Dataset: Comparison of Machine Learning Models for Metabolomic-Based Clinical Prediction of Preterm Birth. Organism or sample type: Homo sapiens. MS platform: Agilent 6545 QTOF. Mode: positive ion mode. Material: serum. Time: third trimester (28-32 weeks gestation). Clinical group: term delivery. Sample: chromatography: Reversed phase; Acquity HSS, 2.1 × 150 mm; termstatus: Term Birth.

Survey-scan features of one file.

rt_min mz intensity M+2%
3.61 418.228 4.5e3 -
3.62 201.110 1.5e4 -
3.62 154.084 4.0e3 -
3.62 181.084 2.7e4 -
3.62 221.078 3.9e3 -
3.62 239.089 3.9e3 -
3.64 183.063 6.2e3 -
3.64 478.251 3.8e3 -
3.65 199.094 4.3e3 -
3.67 114.092 1.2e5 -
3.67 136.074 3.8e4 -
3.67 379.193 1.2e4 3
3.68 413.215 4.4e3 -
3.70 277.153 1.1e5 1
3.70 255.170 4.9e3 -
3.71 256.190 1.3e4 -
3.72 305.157 6.7e4 1
3.72 213.110 7.7e3 -
3.73 231.120 8.6e3 -
3.73 131.049 3.6e3 -
3.73 141.091 3.1e4 -
3.73 123.080 7.9e3 -
3.74 227.089 3.3e4 -
3.74 95.086 5.6e3 -
3.74 101.530 5.2e3 -
3.74 200.164 4.9e3 -
3.77 374.205 5.1e4 1
3.78 261.121 4.5e4 -
3.78 225.110 7.1e3 -
3.78 140.107 6.4e3 -
3.78 319.135 5.3e3 -
3.78 233.126 4.6e3 -
3.80 190.084 4.0e3 -
3.82 545.294 1.3e4 -
3.82 430.230 1.2e4 -
3.83 196.041 5.8e3 -
3.83 229.104 3.4e3 -
3.83 528.286 1.5e4 -
3.83 271.115 4.7e3 -
3.84 130.160 1.8e5 -
3.84 179.068 9.9e3 -
3.85 247.144 4.8e3 -
3.86 527.284 7.9e4 -
3.86 239.089 8.2e3 -
3.86 211.094 7.5e3 -
3.86 209.079 1.6e4 -
3.86 275.146 1.2e4 -
3.86 483.257 4.3e3 -
3.88 484.274 4.6e3 -
3.89 202.181 8.8e4 -
3.89 472.275 3.9e3 -
3.90 212.128 1.5e4 -
3.90 253.155 3.6e3 -
3.90 242.175 3.5e3 -
3.92 181.084 4.1e3 -
3.93 201.110 3.0e4 -
3.93 171.113 6.6e3 -
3.93 144.102 3.5e3 -
3.94 316.212 2.1e5 1
3.94 374.204 8.8e3 -
3.94 246.170 6.1e3 -
3.94 234.111 2.7e5 1
3.94 122.096 4.1e3 -
3.96 349.183 6.5e4 1
3.96 239.125 5.5e3 -
3.96 277.152 2.1e4 -
3.97 192.063 4.0e3 -
3.98 291.168 6.8e3 -
3.98 515.283 8.4e3 4
3.98 589.319 4.4e3 -
3.98 404.215 4.1e3 -
3.99 261.121 3.6e4 -
3.99 217.097 5.2e3 -
3.99 223.094 5.1e3 -
3.99 654.346 3.8e3 -
4.00 195.089 2.9e5 -
4.00 158.048 4.8e3 -
4.00 559.309 3.7e3 -
4.01 656.362 1.6e4 -
4.02 363.162 4.9e3 -
4.03 245.135 7.1e3 -
4.03 700.388 4.6e3 7
4.04 638.352 6.7e4 -
4.04 154.123 1.5e4 -
4.04 275.146 2.8e4 -
4.04 156.081 1.8e4 -
4.04 197.079 1.4e4 -
4.07 272.186 1.8e5 1
4.07 485.273 5.3e4 2
4.07 639.355 1.8e4 -
4.08 242.175 1.7e4 -
4.08 182.079 2.1e4 -
4.08 185.079 4.1e3 -
4.09 541.299 1.3e4 -
4.09 299.146 4.6e3 -
4.09 388.221 1.0e5 -
4.09 366.238 5.3e3 -
4.10 213.110 1.8e5 -
4.11 319.172 6.7e3 -
4.12 640.361 4.3e3 -
